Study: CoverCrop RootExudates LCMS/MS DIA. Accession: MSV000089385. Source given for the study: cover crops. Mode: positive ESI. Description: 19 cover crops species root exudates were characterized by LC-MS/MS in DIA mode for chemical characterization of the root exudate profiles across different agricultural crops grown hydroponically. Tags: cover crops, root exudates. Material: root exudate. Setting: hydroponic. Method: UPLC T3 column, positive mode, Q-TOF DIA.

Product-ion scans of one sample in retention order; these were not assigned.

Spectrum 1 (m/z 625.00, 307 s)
597.345 100%
149.023 79%
563.377 76%
405.246 69%
229.047 54%
207.065 49%
421.111 45%
333.179 35%
428.228 32%
268.181 32%
598.348 27%
611.323 24%
564.380 22%
576.407 19%
121.028 17%
130.065 15%
133.086 14%
365.194 14%
311.183 14%
428.730 13%
406.248 12%
613.332 12%
112.112 12%
435.219 12%
475.326 11%
114.091 11%
427.719 11%
84.960 10%
419.225 9%
279.095 9%
122.097 9%
201.047 9%
354.188 8%
238.158 8%
214.158 8%
307.152 8%

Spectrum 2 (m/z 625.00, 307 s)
597.346 100%
563.378 67%
149.023 63%
405.246 55%
428.229 41%
207.066 39%
229.048 38%
421.111 32%
268.181 31%
598.350 26%
333.179 21%
564.381 19%
611.325 19%
576.409 18%
121.029 16%
428.730 14%
130.065 13%
133.086 13%
613.334 13%
435.218 10%
365.193 10%
114.092 10%
112.112 9%
406.248 9%
204.981 9%
201.047 8%
354.189 8%
475.325 8%
122.097 8%
279.094 7%
311.183 7%
89.060 7%
307.153 7%
419.225 7%
427.719 7%
84.960 6%

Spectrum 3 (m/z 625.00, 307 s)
597.345 100%
563.377 58%
149.023 53%
428.229 42%
405.246 41%
207.066 30%
268.181 28%
598.349 26%
229.047 25%
421.110 20%
576.408 18%
428.731 16%
564.380 16%
611.323 16%
130.066 14%
121.028 14%
613.333 13%
133.086 12%
333.178 10%
435.219 10%
122.097 9%
204.981 9%
365.193 9%
114.092 8%
450.293 7%
89.060 7%
406.248 7%
112.112 7%
147.092 6%
575.365 6%
307.152 6%
354.189 6%
226.159 6%
419.226 6%
201.047 6%
599.351 5%

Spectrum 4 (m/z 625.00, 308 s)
597.345 100%
563.377 59%
149.023 53%
428.229 47%
405.245 37%
268.181 28%
598.349 26%
207.066 25%
229.047 19%
611.324 18%
428.731 17%
564.381 17%
576.409 17%
421.110 17%
121.029 14%
613.334 14%
133.086 14%
130.065 13%
450.294 10%
365.193 9%
204.981 9%
122.096 8%
435.218 8%
406.251 7%
114.091 6%
89.059 6%
177.112 6%
147.092 6%
112.112 6%
226.159 6%
354.189 6%
201.047 6%
425.220 6%
419.224 6%
569.314 5%
599.352 5%

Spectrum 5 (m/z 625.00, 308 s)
597.346 100%
563.378 71%
149.023 67%
428.230 65%
405.246 40%
268.181 30%
207.066 30%
598.349 27%
428.731 25%
611.325 23%
229.047 22%
564.380 21%
121.029 18%
576.409 18%
613.335 17%
133.086 17%
421.111 16%
450.293 16%
204.981 13%
130.065 13%
365.194 13%
89.060 9%
435.219 9%
226.159 9%
122.097 8%
114.092 8%
425.221 8%
463.325 7%
569.314 7%
429.232 7%
177.113 7%
354.189 7%
406.250 7%
311.184 6%
307.153 6%
147.091 6%

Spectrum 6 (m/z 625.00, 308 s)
428.230 100%
563.377 84%
597.346 83%
149.024 72%
405.246 44%
428.731 40%
207.065 32%
564.381 25%
611.325 24%
613.338 24%
268.181 24%
450.293 23%
133.086 23%
598.350 22%
121.029 21%
229.047 19%
576.408 17%
421.110 17%
204.981 16%
365.194 15%
429.232 12%
425.221 12%
89.060 12%
569.314 11%
130.065 10%
311.184 10%
435.220 10%
114.092 9%
226.159 9%
307.153 9%
463.326 9%
177.112 9%
354.189 8%
406.250 7%
301.124 7%
436.214 7%

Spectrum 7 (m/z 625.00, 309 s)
428.230 100%
563.378 57%
149.024 43%
597.346 41%
428.732 39%
405.246 30%
450.294 22%
613.339 20%
207.066 18%
133.086 18%
611.325 17%
564.381 17%
121.029 11%
365.194 11%
425.221 11%
598.349 11%
89.060 11%
429.232 10%
569.314 10%
229.048 10%
268.180 10%
576.409 9%
421.110 9%
177.112 8%
204.981 8%
311.183 7%
436.214 7%
435.220 7%
226.159 7%
285.077 7%
307.152 6%
354.189 6%
463.326 6%
114.091 6%
419.225 5%
406.251 5%

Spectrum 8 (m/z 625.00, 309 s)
428.230 100%
563.377 46%
428.731 39%
597.345 35%
149.023 30%
450.294 29%
405.245 29%
613.339 19%
133.086 18%
611.324 14%
564.380 14%
207.066 12%
425.221 12%
285.076 11%
429.232 11%
89.060 11%
365.193 11%
569.314 10%
598.348 9%
421.111 9%
311.182 8%
576.409 8%
177.112 8%
121.029 8%
435.219 7%
436.214 7%
114.092 6%
270.053 6%
226.159 6%
451.298 6%
307.153 6%
229.048 6%
204.982 6%
268.180 6%
419.225 5%
195.092 5%

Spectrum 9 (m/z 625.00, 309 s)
428.230 100%
563.378 57%
597.345 54%
450.293 44%
428.731 41%
405.246 40%
149.024 27%
285.076 23%
613.339 22%
133.086 20%
611.324 19%
365.193 17%
564.381 16%
598.349 14%
311.183 12%
270.053 12%
429.234 11%
89.060 11%
435.219 11%
425.220 11%
569.313 11%
207.066 10%
451.297 9%
177.112 9%
114.091 9%
576.408 9%
226.160 8%
455.351 8%
421.111 8%
195.093 7%
463.327 7%
406.249 7%
523.308 7%
307.153 6%
84.960 6%
279.094 6%

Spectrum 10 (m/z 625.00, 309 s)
597.345 100%
428.230 96%
563.377 78%
450.294 60%
405.246 57%
285.076 42%
428.731 37%
149.023 31%
611.323 28%
365.194 26%
598.349 26%
564.381 24%
613.339 23%
133.087 22%
270.052 21%
455.352 17%
435.218 16%
311.183 16%
226.159 14%
463.324 13%
114.092 13%
576.409 13%
425.219 13%
451.296 12%
207.067 12%
523.308 11%
89.060 11%
429.232 10%
177.113 10%
406.249 10%
419.225 10%
569.315 10%
84.960 10%
253.050 9%
421.111 9%
473.361 9%

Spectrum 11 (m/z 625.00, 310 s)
597.346 100%
563.378 65%
285.076 45%
405.246 43%
428.229 40%
450.293 32%
598.349 27%
611.325 26%
365.194 25%
270.053 23%
149.024 19%
564.381 18%
226.160 15%
428.733 15%
463.325 15%
455.351 13%
133.086 13%
613.335 12%
114.092 11%
576.409 10%
435.219 10%
253.050 9%
581.236 9%
311.183 9%
523.308 9%
84.960 9%
225.056 8%
419.226 8%
279.094 8%
473.362 7%
238.159 7%
425.219 7%
213.092 7%
581.315 7%
207.066 7%
201.047 7%

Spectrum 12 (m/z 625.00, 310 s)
597.345 100%
285.076 46%
563.377 44%
405.246 33%
598.350 27%
270.052 25%
611.325 21%
365.193 18%
463.324 16%
226.159 16%
450.293 15%
149.023 15%
428.230 14%
564.381 12%
581.236 12%
253.050 10%
133.087 9%
114.092 8%
225.056 8%
523.309 8%
613.332 8%
576.408 8%
286.080 7%
455.353 7%
269.082 7%
210.129 7%
137.024 7%
419.225 6%
279.094 6%
84.960 6%
207.066 6%
406.248 6%
214.158 6%
213.055 6%
581.314 6%
211.136 6%

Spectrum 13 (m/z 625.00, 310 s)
597.345 100%
285.076 56%
405.245 29%
563.378 29%
270.053 28%
598.349 27%
611.325 22%
463.325 18%
226.159 17%
149.023 13%
365.194 13%
581.235 13%
253.051 11%
225.055 10%
269.081 8%
137.024 8%
267.162 8%
185.084 8%
286.080 8%
114.092 8%
564.382 8%
523.309 7%
210.128 7%
211.137 7%
133.087 7%
428.230 6%
268.178 6%
450.292 6%
238.159 6%
84.960 6%
213.055 6%
214.158 6%
576.408 6%
419.224 6%
214.063 6%
307.058 5%

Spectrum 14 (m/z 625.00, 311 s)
597.346 100%
285.076 58%
270.053 30%
405.245 29%
598.349 26%
611.324 24%
463.325 21%
563.377 19%
226.159 19%
185.084 18%
267.163 16%
149.023 15%
581.235 14%
253.050 12%
225.055 11%
269.081 10%
268.176 9%
286.079 9%
365.194 9%
137.023 9%
210.129 9%
114.091 8%
523.309 8%
238.159 8%
363.226 8%
301.123 8%
214.158 7%
133.087 7%
307.058 6%
613.328 6%
207.066 6%
211.135 6%
187.082 6%
201.047 6%
213.055 6%
84.960 6%

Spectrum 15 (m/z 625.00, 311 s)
597.345 100%
285.076 66%
405.245 37%
267.162 37%
185.084 35%
270.052 34%
611.324 33%
463.325 30%
226.159 29%
598.349 26%
149.023 22%
269.081 19%
563.377 16%
268.176 16%
363.226 16%
581.235 15%
253.050 15%
238.159 14%
114.091 13%
269.162 12%
225.055 12%
331.209 12%
301.123 12%
187.081 12%
523.308 11%
286.079 11%
214.158 10%
137.024 10%
305.101 10%
84.960 10%
207.066 10%
133.086 9%
384.199 9%
210.128 9%
201.047 9%
279.094 9%

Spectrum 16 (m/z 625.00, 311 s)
597.346 100%
267.162 75%
185.084 74%
285.076 72%
405.245 56%
226.159 54%
611.324 49%
463.324 41%
149.023 39%
269.081 39%
363.225 37%
270.052 32%
268.174 29%
269.162 25%
187.081 23%
598.348 23%
331.209 23%
114.091 23%
238.159 22%
523.308 21%
301.123 20%
581.235 20%
305.101 18%
210.129 17%
384.198 16%
563.376 16%
279.093 16%
207.066 15%
84.960 14%
133.087 14%
253.050 13%
201.047 13%
303.121 13%
112.113 12%
214.158 12%
227.165 12%

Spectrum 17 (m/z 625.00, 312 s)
267.162 100%
185.084 98%
226.159 69%
597.346 56%
405.244 55%
269.080 49%
149.023 46%
363.225 45%
285.076 43%
611.325 41%
463.325 34%
269.160 32%
331.209 31%
268.173 31%
114.092 31%
187.081 30%
238.159 27%
581.236 24%
301.123 22%
384.199 22%
523.308 21%
207.066 20%
210.128 19%
270.053 18%
305.100 18%
563.376 17%
279.093 16%
201.047 16%
84.960 16%
227.164 15%
265.108 15%
303.121 15%
598.351 14%
69.045 14%
133.086 13%
112.113 12%

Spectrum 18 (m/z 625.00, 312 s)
185.084 100%
267.163 94%
226.159 65%
269.081 49%
405.244 48%
149.023 40%
363.225 38%
187.081 32%
331.209 32%
269.160 30%
114.091 28%
238.158 26%
611.324 23%
268.169 22%
581.236 21%
384.199 21%
301.124 21%
597.347 21%
207.066 20%
563.377 18%
210.129 18%
463.325 17%
523.308 16%
285.077 16%
305.101 16%
84.959 14%
576.408 14%
69.045 13%
449.271 13%
303.121 13%
227.163 13%
279.093 13%
133.086 12%
196.111 11%
590.420 11%
265.106 11%

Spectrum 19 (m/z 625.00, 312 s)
267.162 100%
185.084 97%
269.081 58%
226.159 56%
405.244 38%
331.209 37%
269.161 35%
187.081 32%
149.023 31%
114.091 27%
363.226 27%
238.159 25%
563.376 22%
301.123 20%
268.167 19%
449.272 18%
384.199 18%
581.234 17%
210.128 15%
576.408 15%
305.102 15%
207.066 15%
523.308 14%
450.241 13%
133.087 13%
590.421 13%
69.045 12%
611.322 12%
303.121 12%
227.164 12%
84.960 11%
265.107 11%
279.093 11%
393.152 11%
201.048 10%
457.233 9%

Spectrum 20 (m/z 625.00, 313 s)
267.162 100%
185.084 97%
269.081 59%
226.159 45%
331.209 35%
269.160 32%
187.081 31%
563.377 27%
405.244 25%
450.242 25%
114.091 23%
149.023 23%
238.159 23%
268.167 19%
449.271 18%
301.124 17%
363.225 15%
576.409 14%
69.045 12%
384.198 12%
449.732 12%
207.066 12%
457.232 12%
305.103 11%
133.086 11%
84.960 10%
303.122 10%
590.421 10%
186.088 10%
523.310 9%
227.165 9%
210.128 9%
270.084 9%
581.235 9%
201.047 8%
279.093 8%

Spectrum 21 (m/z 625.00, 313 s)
267.163 100%
185.084 94%
269.081 55%
450.243 39%
331.209 36%
226.159 34%
269.160 33%
563.377 32%
187.082 30%
114.092 20%
238.159 19%
149.024 19%
449.271 18%
405.245 18%
268.167 18%
450.744 15%
301.123 14%
457.231 13%
576.409 13%
449.733 12%
69.045 12%
133.086 11%
207.066 9%
564.380 9%
305.101 9%
303.122 8%
270.084 8%
186.087 8%
84.960 8%
464.309 8%
338.193 7%
279.094 7%
201.047 7%
384.197 7%
227.165 7%
523.309 7%

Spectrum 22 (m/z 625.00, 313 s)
267.162 100%
185.084 89%
450.243 60%
269.081 46%
331.209 42%
563.378 38%
226.159 33%
269.160 32%
187.081 30%
450.745 22%
449.272 21%
114.091 20%
149.023 18%
268.166 18%
238.159 18%
405.245 16%
457.232 15%
301.123 14%
133.086 12%
69.045 12%
576.408 12%
449.733 11%
564.379 9%
305.101 8%
207.065 8%
84.960 8%
338.195 8%
186.087 7%
303.121 7%
464.310 7%
223.218 7%
210.129 7%
224.143 7%
279.094 7%
89.060 7%
523.307 7%

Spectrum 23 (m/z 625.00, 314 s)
450.243 100%
267.162 100%
185.084 91%
331.209 59%
563.377 50%
450.744 41%
269.081 38%
226.159 36%
269.160 33%
187.081 30%
449.271 27%
149.023 23%
114.091 21%
576.408 20%
268.168 19%
405.245 19%
457.232 19%
133.086 18%
238.159 17%
301.123 16%
564.380 13%
69.045 12%
451.247 12%
303.121 11%
523.309 10%
400.231 10%
89.060 10%
224.143 10%
207.066 10%
305.102 9%
84.960 9%
223.217 9%
613.339 9%
213.092 9%
332.213 9%
338.195 9%

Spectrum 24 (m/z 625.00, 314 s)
450.243 100%
267.162 56%
185.084 52%
331.209 48%
563.377 42%
450.745 41%
226.159 26%
449.271 23%
576.409 22%
269.081 20%
269.160 19%
268.171 17%
133.086 17%
149.023 16%
187.082 16%
457.232 16%
114.092 15%
405.246 14%
238.159 13%
451.245 12%
400.231 11%
564.380 11%
301.123 11%
613.339 10%
89.060 10%
279.094 9%
523.307 9%
447.234 8%
223.218 8%
224.144 8%
207.066 8%
604.403 8%
201.047 8%
213.092 8%
84.960 7%
303.120 7%

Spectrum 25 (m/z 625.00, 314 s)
450.243 100%
450.744 42%
331.209 35%
563.377 33%
185.084 22%
267.162 22%
449.271 19%
268.178 18%
576.409 17%
226.159 15%
133.086 15%
130.065 15%
451.246 13%
457.231 11%
149.024 11%
400.230 11%
114.092 11%
89.060 10%
564.379 9%
613.340 9%
269.163 8%
447.234 8%
458.229 8%
238.159 8%
269.081 8%
405.245 7%
523.308 7%
177.112 7%
569.310 6%
301.124 6%
213.091 6%
187.081 6%
84.960 6%
207.066 6%
345.189 6%
604.401 6%

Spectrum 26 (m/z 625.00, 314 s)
450.243 100%
450.745 42%
563.378 30%
130.065 27%
268.181 27%
331.209 26%
449.271 15%
133.086 14%
451.246 12%
576.409 11%
122.097 10%
226.159 9%
185.085 9%
613.341 9%
267.163 9%
447.235 9%
149.024 8%
564.380 8%
89.060 8%
457.233 8%
458.228 7%
114.091 7%
400.231 6%
177.113 6%
569.313 6%
238.160 5%
213.091 5%
207.065 5%
84.960 5%
345.188 5%
604.402 4%

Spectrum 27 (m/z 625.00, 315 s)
450.243 100%
450.744 42%
130.065 40%
268.181 40%
331.209 28%
563.377 27%
122.096 15%
449.271 15%
133.086 14%
451.246 12%
447.235 9%
613.340 9%
89.060 8%
269.182 8%
226.159 8%
564.380 8%
457.232 7%
149.023 7%
458.228 6%
576.408 6%
114.091 6%
177.112 6%
569.312 5%
131.069 5%
213.091 5%
335.147 5%
345.188 5%
207.066 4%

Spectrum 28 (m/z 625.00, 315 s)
450.243 100%
268.181 66%
130.065 66%
331.209 42%
450.745 41%
122.096 27%
563.377 26%
449.271 19%
133.086 14%
269.183 13%
451.245 11%
226.159 9%
149.023 9%
613.339 9%
457.232 9%
89.060 8%
447.235 8%
335.146 8%
131.068 8%
458.229 7%
114.091 7%
564.381 7%
332.212 7%
177.112 6%
345.188 6%
120.081 6%
147.092 6%
213.090 5%
569.313 5%
207.066 5%
619.391 5%
94.065 5%
238.159 5%
604.403 4%
301.123 4%

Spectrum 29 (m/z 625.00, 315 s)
268.181 100%
130.065 99%
450.244 77%
331.209 64%
122.097 40%
450.744 31%
449.271 24%
563.377 22%
269.184 19%
133.086 13%
335.146 11%
226.159 11%
131.069 11%
149.023 11%
457.233 10%
332.213 10%
451.247 10%
345.189 9%
147.092 9%
114.092 8%
120.081 8%
213.091 7%
94.066 7%
447.236 7%
89.060 7%
207.066 7%
613.340 7%
238.158 6%
564.380 6%
251.155 6%
619.389 6%
177.111 6%
301.124 5%
458.229 5%
224.145 5%
264.158 5%

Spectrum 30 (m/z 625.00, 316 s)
130.065 100%
268.181 97%
331.209 61%
122.096 41%
450.244 34%
269.185 19%
449.271 19%
450.745 13%
131.069 12%
563.377 11%
226.159 10%
335.146 10%
332.212 9%
149.023 9%
147.092 9%
120.081 8%
94.065 7%
345.188 7%
133.087 7%
457.233 7%
114.091 7%
251.154 6%
207.065 6%
238.159 5%
224.143 5%
213.091 5%
451.247 5%
319.238 4%
498.171 4%
264.158 4%
229.048 4%

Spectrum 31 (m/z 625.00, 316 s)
268.181 100%
130.065 100%
331.209 56%
122.097 41%
269.184 20%
449.272 15%
450.247 12%
131.068 11%
120.081 9%
335.147 8%
332.213 8%
147.092 8%
226.159 8%
94.066 7%
345.189 6%
149.023 6%
207.067 6%
251.155 6%
114.092 5%
224.144 5%
563.379 5%
450.744 4%
229.048 4%
238.160 4%

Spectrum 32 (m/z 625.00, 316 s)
130.065 100%
268.181 100%
331.209 50%
122.097 42%
269.184 20%
449.272 13%
131.069 11%
147.092 9%
120.081 8%
335.147 8%
332.213 7%
94.065 7%
226.159 6%
251.155 6%
149.024 6%
345.188 5%
308.222 5%
207.066 5%
224.144 4%
450.247 4%
114.092 4%
229.048 4%

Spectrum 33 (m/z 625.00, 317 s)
268.181 100%
130.065 98%
331.209 54%
122.097 41%
269.184 19%
449.272 13%
131.069 10%
147.092 9%
120.081 8%
332.213 8%
335.146 8%
94.065 7%
308.222 6%
226.159 6%
251.155 6%
149.024 6%
207.066 5%
345.188 5%
229.048 4%
114.092 4%

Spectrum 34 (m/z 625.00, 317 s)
268.181 100%
130.065 94%
331.209 72%
122.097 40%
269.184 18%
449.272 16%
335.147 13%
332.214 11%
131.069 10%
147.092 9%
120.081 9%
308.222 8%
226.159 7%
94.065 7%
251.155 6%
149.023 6%
238.159 6%
207.066 6%
345.189 6%
114.092 5%
229.048 5%
290.212 5%
421.111 4%

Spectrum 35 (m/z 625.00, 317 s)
331.209 100%
268.181 90%
130.065 80%
122.097 34%
449.273 21%
335.147 21%
269.184 17%
332.213 16%
226.160 10%
147.092 10%
131.069 9%
238.160 8%
308.223 8%
120.081 8%
149.024 8%
418.304 7%
207.066 7%
345.188 7%
229.048 6%
114.092 6%
251.154 5%
329.193 5%
421.111 5%
94.065 5%
378.206 5%
290.212 5%
137.060 5%
450.277 4%
84.960 4%

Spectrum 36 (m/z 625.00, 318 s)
331.210 100%
268.182 57%
130.065 44%
122.097 23%
335.147 18%
449.272 16%
332.213 16%
418.304 14%
226.160 11%
269.184 10%
238.159 9%
147.092 7%
345.188 7%
149.024 7%
378.207 7%
207.066 6%
120.081 6%
131.069 5%
137.060 5%
114.092 5%
329.194 5%
308.222 5%
229.048 5%
563.378 4%

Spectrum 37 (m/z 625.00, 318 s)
331.209 100%
268.181 42%
130.065 28%
418.304 23%
122.097 17%
332.213 15%
335.147 15%
449.272 14%
226.160 11%
238.159 9%
269.184 8%
345.188 7%
149.023 7%
378.207 7%
147.092 7%
329.193 6%
207.066 5%
137.060 5%
114.092 5%
563.377 5%
419.306 5%
120.081 4%

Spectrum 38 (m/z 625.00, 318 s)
331.209 100%
268.181 39%
418.304 35%
130.065 25%
122.097 18%
332.213 16%
449.272 14%
335.147 11%
226.159 10%
238.159 10%
345.188 9%
269.184 8%
147.092 8%
419.307 8%
563.377 7%
329.193 7%
149.023 7%
137.060 6%
378.206 5%
114.092 5%
396.323 5%
207.065 5%
120.081 5%
378.311 4%
133.086 4%
472.252 4%

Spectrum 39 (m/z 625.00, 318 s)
331.209 100%
418.304 49%
268.181 45%
130.065 27%
122.097 20%
332.213 15%
449.272 14%
419.307 11%
226.159 11%
238.159 10%
147.092 10%
563.377 10%
329.193 10%
472.254 9%
345.188 8%
269.184 8%
149.024 7%
396.323 7%
378.311 6%
335.147 6%
114.092 6%
120.081 5%
137.060 5%
133.086 5%
207.066 4%
471.746 4%
464.310 4%
479.245 4%

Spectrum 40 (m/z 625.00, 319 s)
331.209 100%
418.304 61%
268.181 59%
130.065 33%
122.097 28%
472.255 19%
332.213 16%
449.272 15%
419.307 14%
563.377 13%
147.092 13%
329.193 12%
269.184 11%
226.159 11%
238.159 11%
396.322 9%
378.311 9%
149.024 9%
345.188 8%
472.757 8%
120.081 7%
114.092 6%
479.247 6%
133.086 6%
132.069 5%
464.309 5%
471.745 5%
479.153 5%
137.060 4%
207.066 4%
107.073 4%
